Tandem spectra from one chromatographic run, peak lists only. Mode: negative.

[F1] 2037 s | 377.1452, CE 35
strong (>30%): 215.0985
medium (5-30%): 122.9767 141.0951 153.0774 197.1299 359.1400
weak (<5%): 171.0684

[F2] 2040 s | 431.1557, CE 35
strong (>30%): 148.8983 299.1499
medium (5-30%): 130.9344 142.9998 178.9080 191.1642 250.9378
weak (<5%): 160.0874 233.0888

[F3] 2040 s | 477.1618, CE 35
strong (>30%): 315.2177 345.2540 353.0743 357.3660 431.3955 433.3598 457.2107 459.2911
medium (5-30%): 199.1784 293.2281

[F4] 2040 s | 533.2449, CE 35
strong (>30%): 487.2787
weak (<5%): 337.2272

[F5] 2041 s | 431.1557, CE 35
strong (>30%): 148.9155 299.1619
medium (5-30%): 130.9853 150.0445 178.8973 191.0410 221.0180 250.9931 293.2291 300.2271

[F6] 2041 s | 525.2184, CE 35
strong (>30%): 335.1844 479.2894 507.3423
medium (5-30%): 175.0368 275.0847 349.2137 464.1702 465.2222 489.2790 506.4048

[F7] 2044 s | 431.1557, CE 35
strong (>30%): 148.8887 299.1895
medium (5-30%): 130.9856 143.0384 178.9917 191.0806 233.0597 251.0511 293.1592
weak (<5%): 160.8600

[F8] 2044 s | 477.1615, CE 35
strong (>30%): 345.1200 431.1994 435.0996 459.4513
medium (5-30%): 183.1393 293.1844 295.0358 313.1700 433.1550 458.1508

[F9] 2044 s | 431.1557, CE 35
strong (>30%): 149.0121 299.1151
medium (5-30%): 130.9532 143.0370 160.9792 179.0011 191.0641 250.8834 300.2231
weak (<5%): 293.2010

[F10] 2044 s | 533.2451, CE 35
strong (>30%): 487.2492

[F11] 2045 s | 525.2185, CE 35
strong (>30%): 335.1067 506.7399 507.4474
medium (5-30%): 156.9941 174.9869 374.1939 464.4694 465.3543 479.2923 489.3249

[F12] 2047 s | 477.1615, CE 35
strong (>30%): 182.8463 293.0781 307.2216 315.3173 331.3073 431.1784 433.0482 459.1727
medium (5-30%): 391.2110 455.4366

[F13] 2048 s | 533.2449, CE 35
strong (>30%): 487.2718

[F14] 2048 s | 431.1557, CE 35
strong (>30%): 148.8891 191.0464 299.1126
medium (5-30%): 130.9987 143.0359 160.8962 178.9846 220.9130 250.9316 300.1052

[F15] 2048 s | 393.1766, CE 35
strong (>30%): 267.1554 300.1162 331.1995 345.2119 347.3659 348.1710 375.2931
medium (5-30%): 213.2112 313.1738 378.1631

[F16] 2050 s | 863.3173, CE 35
strong (>30%): 485.2803 541.0480 637.1412 647.1229 661.4844 665.2437 729.4743 749.6034 773.2640 819.1960

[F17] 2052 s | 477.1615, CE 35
strong (>30%): 432.2628 460.2116
medium (5-30%): 234.1240 243.2037 345.3276 346.2639 357.2583 415.2752 419.2941 434.2717

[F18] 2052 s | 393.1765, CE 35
strong (>30%): 267.2540 299.9404 313.2303 330.7590 345.2422 347.1798 375.2346 378.1006
medium (5-30%): 331.4028 349.1245

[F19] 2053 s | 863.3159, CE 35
strong (>30%): 469.9620 539.3717 653.0836 699.4517 746.4240 747.3951 811.2250 833.3483 845.3636 848.5858

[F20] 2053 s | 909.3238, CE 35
strong (>30%): 395.9771 477.3176 483.9394 484.8854 494.0140 708.4664 777.1232 819.4142 865.4775 891.6218

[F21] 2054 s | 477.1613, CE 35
strong (>30%): 431.7337 432.3751
medium (5-30%): 367.4547 376.7819 382.2667 393.9890 412.1227 419.3067 434.2206 460.1456

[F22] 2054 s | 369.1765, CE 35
strong (>30%): 194.9668 237.2128 281.2051 311.1812 323.2499 325.2865 326.3545 327.1548 341.1232 351.0520

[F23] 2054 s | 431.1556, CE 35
strong (>30%): 148.9227 191.0796 299.0796 300.0937 301.1021
medium (5-30%): 130.9196 143.0346 149.9561 151.0929 192.1053

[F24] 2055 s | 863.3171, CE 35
strong (>30%): 687.4835 819.7206 840.8003
medium (5-30%): 431.2033 511.2878 671.1794 729.4346 841.7845 844.7397 845.4359

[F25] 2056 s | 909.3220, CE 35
strong (>30%): 776.6794 777.3006
medium (5-30%): 478.0354 480.9785 485.1252 496.4191 578.4354 609.5239 725.2126 875.1082

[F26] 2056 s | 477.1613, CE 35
strong (>30%): 419.3837 432.1790
medium (5-30%): 261.2339 291.2035 340.2982 346.3480 382.1015 391.3049 434.1408 460.1554

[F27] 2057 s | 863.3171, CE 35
strong (>30%): 269.2733 513.7465 567.3107 611.4216 744.4311 816.8648 820.1232 822.2475 846.2006 850.4789

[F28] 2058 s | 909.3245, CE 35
strong (>30%): 477.1979 484.1697 485.1043 608.7869 661.1937 777.4725
medium (5-30%): 308.1801 642.7458 747.0079 892.1136

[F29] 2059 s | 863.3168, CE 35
strong (>30%): 552.1438 591.2067 702.4240 777.9074 846.3165
medium (5-30%): 342.0013 431.2715 522.1136 535.2287 742.8830

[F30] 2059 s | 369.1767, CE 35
strong (>30%): 281.2001 323.2628 325.0970 351.1305
medium (5-30%): 221.1936 248.9864 297.2206 308.9374 335.2783 340.9379

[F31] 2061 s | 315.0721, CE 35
strong (>30%): 152.9844
weak (<5%): 135.0577

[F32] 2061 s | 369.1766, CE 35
strong (>30%): 281.1674 323.0614 341.1559 351.2168
medium (5-30%): 205.9456 206.9165 248.8279 326.1057 337.0069 342.1316

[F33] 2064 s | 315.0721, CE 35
strong (>30%): 152.9589
weak (<5%): 135.0854

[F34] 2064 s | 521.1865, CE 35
strong (>30%): 174.9905 403.1422 461.1647 503.1962
medium (5-30%): 173.0378 193.0880 405.0997 475.3626 477.1893 485.0582

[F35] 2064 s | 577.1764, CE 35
strong (>30%): 401.2545 559.2482
medium (5-30%): 269.0994 383.1634 515.2096 517.3306 541.2335
weak (<5%): 459.2169 469.2586 533.3066

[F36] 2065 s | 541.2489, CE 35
strong (>30%): 495.3038
medium (5-30%): 365.3123 379.3117 497.3767 523.3217

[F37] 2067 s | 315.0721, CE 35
strong (>30%): 152.9576
weak (<5%): 109.0197

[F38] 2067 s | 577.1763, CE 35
strong (>30%): 401.2634 559.1608
medium (5-30%): 269.1158 383.2351 515.2142 517.1283 531.1978 541.2833
weak (<5%): 445.3356 533.1481

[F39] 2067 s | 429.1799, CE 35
strong (>30%): 225.1954 300.2138 369.2328 383.3035 411.2718
medium (5-30%): 240.9497 265.8127 267.1021 385.0888 399.3665

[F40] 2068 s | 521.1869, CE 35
strong (>30%): 461.1487 503.1824
medium (5-30%): 173.0708 175.0638 193.0521 403.2753 405.2637 475.1710 477.1484 485.2925

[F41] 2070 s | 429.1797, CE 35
strong (>30%): 225.1464 411.2016
medium (5-30%): 203.0370 241.1979 266.1231 267.0731 357.0602 367.9946 384.7292 385.4480

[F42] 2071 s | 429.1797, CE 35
strong (>30%): 148.9049 299.0873 412.1823
medium (5-30%): 130.9639 143.0413 191.1044 413.2971
weak (<5%): 160.9381 178.9781 385.2626

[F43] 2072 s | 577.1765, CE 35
strong (>30%): 401.1754 559.1532
medium (5-30%): 269.0905 383.1984 515.2205 517.1469 533.2808 541.1699
weak (<5%): 445.2220

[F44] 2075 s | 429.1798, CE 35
strong (>30%): 411.1572
medium (5-30%): 203.1352 225.0268 382.8366
weak (<5%): 239.1944 241.1451 300.1485 385.2987

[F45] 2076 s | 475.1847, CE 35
strong (>30%): 343.2249 415.1716 429.2891 432.9677 457.2075
medium (5-30%): 148.9005 173.0749 299.1229 431.1487 455.1394

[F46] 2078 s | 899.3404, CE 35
strong (>30%): 405.1656 449.1508
medium (5-30%): 345.2710 363.2728 448.5022

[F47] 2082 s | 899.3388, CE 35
strong (>30%): 405.1972 449.0215
medium (5-30%): 345.2533
weak (<5%): 363.3107

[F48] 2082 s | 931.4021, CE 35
strong (>30%): 462.2126 815.5339 845.5969 913.4776

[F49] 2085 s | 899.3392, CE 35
strong (>30%): 405.1209 449.0353
medium (5-30%): 345.1101 448.4340
weak (<5%): 363.1573 855.2781

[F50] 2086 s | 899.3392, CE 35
strong (>30%): 346.2925 405.1586 406.2394 449.9993
medium (5-30%): 345.0889 449.1639 797.1138 814.0343 856.7808 882.2641

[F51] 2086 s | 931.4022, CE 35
strong (>30%): 299.1071 521.1496 589.4197 871.3988 913.1754
medium (5-30%): 769.0015 833.4114 895.3047

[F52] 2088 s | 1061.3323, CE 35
strong (>30%): 564.9663 670.5639 850.7515 1043.6218

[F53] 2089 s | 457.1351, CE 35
strong (>30%): 163.0273
medium (5-30%): 205.1361 324.9318
weak (<5%): 439.0730

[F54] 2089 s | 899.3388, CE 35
strong (>30%): 405.1992 406.1465
medium (5-30%): 292.2314 345.2187 346.1812 448.8105 450.0015 580.1822 724.1277 814.1243

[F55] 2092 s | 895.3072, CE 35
strong (>30%): 445.1505
medium (5-30%): 405.0988 448.9202

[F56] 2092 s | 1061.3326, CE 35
strong (>30%): 851.2909 930.4391 981.2284

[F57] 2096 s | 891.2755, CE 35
strong (>30%): 445.1701

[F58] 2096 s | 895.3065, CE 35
strong (>30%): 445.1743
medium (5-30%): 405.0692 446.2239 447.1685 448.0720
weak (<5%): 449.0880

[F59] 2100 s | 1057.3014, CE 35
strong (>30%): 445.1828 845.4204 892.1719 1039.3822

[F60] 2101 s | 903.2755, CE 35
strong (>30%): 498.7630 788.3175 813.4761 817.4258 872.3237 885.4901
medium (5-30%): 444.9285 838.6138

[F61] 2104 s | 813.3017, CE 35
strong (>30%): 337.1648 388.2513 445.4016 563.5011 637.3010 660.5303 697.1501 711.5600 777.7225 795.1814

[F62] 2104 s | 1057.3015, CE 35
strong (>30%): 495.4788
medium (5-30%): 917.0784

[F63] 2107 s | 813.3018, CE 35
strong (>30%): 386.1786 547.2366 600.3111 639.2996 651.0062 681.1104 715.1876 753.0353 783.7609 795.4244

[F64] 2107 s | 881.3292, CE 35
strong (>30%): 445.2358
weak (<5%): 705.6810 821.3754

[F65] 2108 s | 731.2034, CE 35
strong (>30%): 275.1698 301.9830 399.1431 501.0762 540.4283 551.3264 685.0389 694.7230 698.8870 713.1209

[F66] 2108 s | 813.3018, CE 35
strong (>30%): 544.0299 604.2112 636.2167 652.2624 752.1170 796.4763
medium (5-30%): 457.4218 469.1613 483.1823 655.2083

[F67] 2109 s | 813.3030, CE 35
strong (>30%): 445.9406 486.1820 607.1589 618.2034 680.3515 681.3463 727.3911 751.8784 795.5239
medium (5-30%): 281.0192

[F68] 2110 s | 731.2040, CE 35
strong (>30%): 449.9726 515.6684 535.2818 554.9552 639.3525 711.3117 713.4153
medium (5-30%): 338.1794 481.4425 669.2996

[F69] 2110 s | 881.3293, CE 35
strong (>30%): 445.1826
medium (5-30%): 706.4477 763.2029 841.6662 861.9273
weak (<5%): 473.3528 859.3010

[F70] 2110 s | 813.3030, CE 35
strong (>30%): 352.2468 445.0538 446.1701 544.0810 555.0032 615.0418 636.4833 693.5984 778.0908 796.1186

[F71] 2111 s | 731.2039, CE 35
strong (>30%): 310.9879 389.3286 445.3223 468.8533 481.5300 538.3823 599.1413 611.1120 643.3394 669.6273

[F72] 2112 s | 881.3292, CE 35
strong (>30%): 445.1519
medium (5-30%): 634.1629 669.6758 683.9522 760.9124 792.8228
weak (<5%): 719.3522 752.0984 837.3566 849.1960

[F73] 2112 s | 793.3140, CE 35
strong (>30%): 425.1648 445.1055 448.5481 457.2511 507.2487 542.9214 703.0876 735.4200 750.3955

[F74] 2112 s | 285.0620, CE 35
strong (>30%): 152.9604
medium (5-30%): 109.0505 151.1923 152.0755 164.9844
weak (<5%): 107.9442 163.0252 225.0953

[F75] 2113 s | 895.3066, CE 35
strong (>30%): 445.1908
medium (5-30%): 405.1652 445.9998 447.1571 448.3909 449.1737
weak (<5%): 851.2513

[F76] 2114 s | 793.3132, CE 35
strong (>30%): 330.2641 507.0818 523.5227 541.3553 617.3151 630.0363 647.3146 667.5090 715.6063 775.6037

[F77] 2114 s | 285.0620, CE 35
strong (>30%): 152.9716
medium (5-30%): 109.0132 152.0511 164.9256
weak (<5%): 151.1061 163.0559

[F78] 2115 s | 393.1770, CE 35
strong (>30%): 178.9610 347.0546
medium (5-30%): 113.0866 114.9867 130.9760 261.1533 305.1861 322.0248 363.3101 375.3596

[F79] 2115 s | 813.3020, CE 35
strong (>30%): 367.0045 465.4374 487.2210 527.9566 641.6552 699.4534 724.1335 766.3610 778.1767 796.5075

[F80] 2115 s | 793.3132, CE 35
strong (>30%): 708.0411 771.2408 776.2133 776.9558
medium (5-30%): 348.2433 424.1661 509.2183 539.2552 665.3674 759.6088

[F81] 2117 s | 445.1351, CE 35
strong (>30%): 269.1305 385.2433 427.1614
medium (5-30%): 157.0285 161.0204 174.9797 327.1078 383.1911 409.1557
weak (<5%): 339.2355

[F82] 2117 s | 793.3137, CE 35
strong (>30%): 259.2144 454.3882 575.2472 612.9471 617.2385 685.0367 707.4268 735.5557 761.1801 775.0039

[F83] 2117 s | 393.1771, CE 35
strong (>30%): 178.9609 347.2108
medium (5-30%): 112.9845 119.0852 143.0152 160.9602

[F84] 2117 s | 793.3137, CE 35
strong (>30%): 750.3002 776.2062
medium (5-30%): 424.0146 463.9481 482.3708 524.2369 688.5402 707.8320 747.9798 758.4771

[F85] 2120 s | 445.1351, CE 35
strong (>30%): 161.0524 175.0240 269.0861 385.1959 427.1188
medium (5-30%): 157.0523 251.0756 327.2237 383.2043 409.2386

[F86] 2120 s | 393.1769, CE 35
strong (>30%): 178.9256 347.1183
medium (5-30%): 118.9871 143.0123 160.9734

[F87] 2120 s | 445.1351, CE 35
strong (>30%): 174.9413 270.1311 386.1943 428.2250
medium (5-30%): 161.0181 175.9147 269.1552 328.2342 384.2298 385.0964

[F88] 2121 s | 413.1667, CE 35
strong (>30%): 192.9458 251.0793 303.3071 367.2465
medium (5-30%): 152.8434 275.2715 314.0507

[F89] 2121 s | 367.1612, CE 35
strong (>30%): 235.1520
medium (5-30%): 161.0392

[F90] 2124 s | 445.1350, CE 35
strong (>30%): 174.9995 269.0438 385.1764 427.1764
medium (5-30%): 157.0134 161.0832 327.2008 337.3124 383.2142 409.2474

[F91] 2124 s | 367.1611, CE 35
strong (>30%): 235.1561
medium (5-30%): 161.0049

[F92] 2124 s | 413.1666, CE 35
strong (>30%): 367.2115
medium (5-30%): 209.0043 343.1713 398.1448

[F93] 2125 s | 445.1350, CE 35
strong (>30%): 161.0788 175.0359 269.0718 270.1747 385.1086 386.1628 427.1425 428.1585
medium (5-30%): 383.2014 384.1245

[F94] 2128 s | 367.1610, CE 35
strong (>30%): 235.0863
medium (5-30%): 160.9182

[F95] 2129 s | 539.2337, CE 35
strong (>30%): 493.1776
medium (5-30%): 377.2903
weak (<5%): 215.1020 363.2105

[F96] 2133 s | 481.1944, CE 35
strong (>30%): 319.1035 391.2888 421.2971 435.0851 463.2288
medium (5-30%): 149.0424 174.9779 305.1849 349.3255 445.3224

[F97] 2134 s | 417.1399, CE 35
strong (>30%): 151.9980 241.1417 285.0818 311.0090
medium (5-30%): 151.0196 163.0685 178.9342 292.9529 373.2589 398.9877

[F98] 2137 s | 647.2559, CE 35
strong (>30%): 299.1239 443.1998 602.8851 611.2137 629.2003
medium (5-30%): 337.2303 509.1682 514.7867 601.2846 639.3301

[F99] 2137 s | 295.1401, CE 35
strong (>30%): 100.9311 104.9137
medium (5-30%): 193.0131 251.2348
weak (<5%): 206.9749 253.2968

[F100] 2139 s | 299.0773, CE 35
strong (>30%): 136.9060

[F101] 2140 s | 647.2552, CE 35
strong (>30%): 443.2876 509.2051 611.2598 629.1425
medium (5-30%): 299.2015 309.2879 485.4132 507.1116 585.2242 603.2048

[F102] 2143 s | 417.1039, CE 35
strong (>30%): 151.9887 241.0620 285.1510
medium (5-30%): 150.9710 153.0389 163.0114 177.0983 179.0637 267.0683 399.2232

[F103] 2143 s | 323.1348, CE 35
strong (>30%): 101.0427 113.0458 119.0124 143.0622 161.0080 179.0004
medium (5-30%): 124.9646 130.8978 149.0109 235.1609

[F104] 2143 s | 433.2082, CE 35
strong (>30%): 161.1792 178.8969 301.0861 387.3823 419.1100
medium (5-30%): 151.0925 168.0380 300.2244 389.4102 391.8278

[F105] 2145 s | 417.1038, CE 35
strong (>30%): 151.8996 241.0509 285.1694
medium (5-30%): 150.9374 153.0272 163.0423 177.1181 178.9629 267.0351 399.1708

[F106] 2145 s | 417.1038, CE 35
strong (>30%): 151.9878 241.1064 285.0591
medium (5-30%): 151.1142 153.0842 163.0010 179.0544 242.1816 267.1060 399.1885

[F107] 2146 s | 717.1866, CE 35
strong (>30%): 341.2115 555.4821 565.1249 629.1586 673.3934
medium (5-30%): 306.0635 467.3276 495.4066 530.4254 698.3806

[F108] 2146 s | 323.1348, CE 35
strong (>30%): 100.9839 112.9920 119.0001 130.9697 142.9979 161.0574 178.8880
medium (5-30%): 124.9726 148.9961
weak (<5%): 95.0624

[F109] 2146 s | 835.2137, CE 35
strong (>30%): 417.2906
medium (5-30%): 299.0963 323.2715 497.1844 535.2038 639.5150 703.6004 816.7774 817.3967
weak (<5%): 791.4697

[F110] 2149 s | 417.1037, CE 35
strong (>30%): 151.9657 241.0712 285.1401
medium (5-30%): 150.9898 152.9448 163.0152 179.0756 206.9814 267.1559 399.0901

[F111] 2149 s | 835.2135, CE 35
strong (>30%): 417.2139 507.3248 639.3968 703.2708 817.2357
medium (5-30%): 490.1378 577.5569 774.9894 799.3600 816.0013

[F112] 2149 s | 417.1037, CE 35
strong (>30%): 151.9937 241.0795 285.0604
medium (5-30%): 150.9945 153.0338 163.0648 177.0528 179.0097 242.0238 266.9993

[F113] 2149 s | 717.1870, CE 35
strong (>30%): 393.2427 555.4671 593.2453 601.3315 657.4543 673.1799 683.3716
medium (5-30%): 465.1058 597.4755 698.3400

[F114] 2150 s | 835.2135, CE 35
strong (>30%): 417.0797 418.2038 639.2382 703.4470
medium (5-30%): 535.1956 640.5214 704.5463 715.0714 799.3992 817.3458

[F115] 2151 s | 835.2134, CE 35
strong (>30%): 417.1816 507.2183 639.3633 703.5526
medium (5-30%): 571.3189 630.0211 740.9592 791.2623 816.7195 817.4351

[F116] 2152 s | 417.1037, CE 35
strong (>30%): 152.0109 241.0317 285.0872
medium (5-30%): 151.1230 153.0515 163.1106 179.0730 242.1064 267.0204 399.1166

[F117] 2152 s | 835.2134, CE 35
strong (>30%): 417.2698 639.3340 703.4572
medium (5-30%): 418.3105 421.4950 508.1789 640.2037 704.3409 818.3178
weak (<5%): 490.3744

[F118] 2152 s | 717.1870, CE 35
strong (>30%): 393.2678 541.4883 554.6954 602.3176 610.9074 657.5342 668.6855 698.8444
medium (5-30%): 362.0991 683.2847

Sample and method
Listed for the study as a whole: Petroselinum crispum, blank sample
Mass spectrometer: LTQ-FT (Thermo Fisher Scientific)
This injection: organism: Petroselinum crispum; cultivar: Paramount; treatment: greenhouse grown; tissue: shoot
Study: LC-MS analysis of parsley
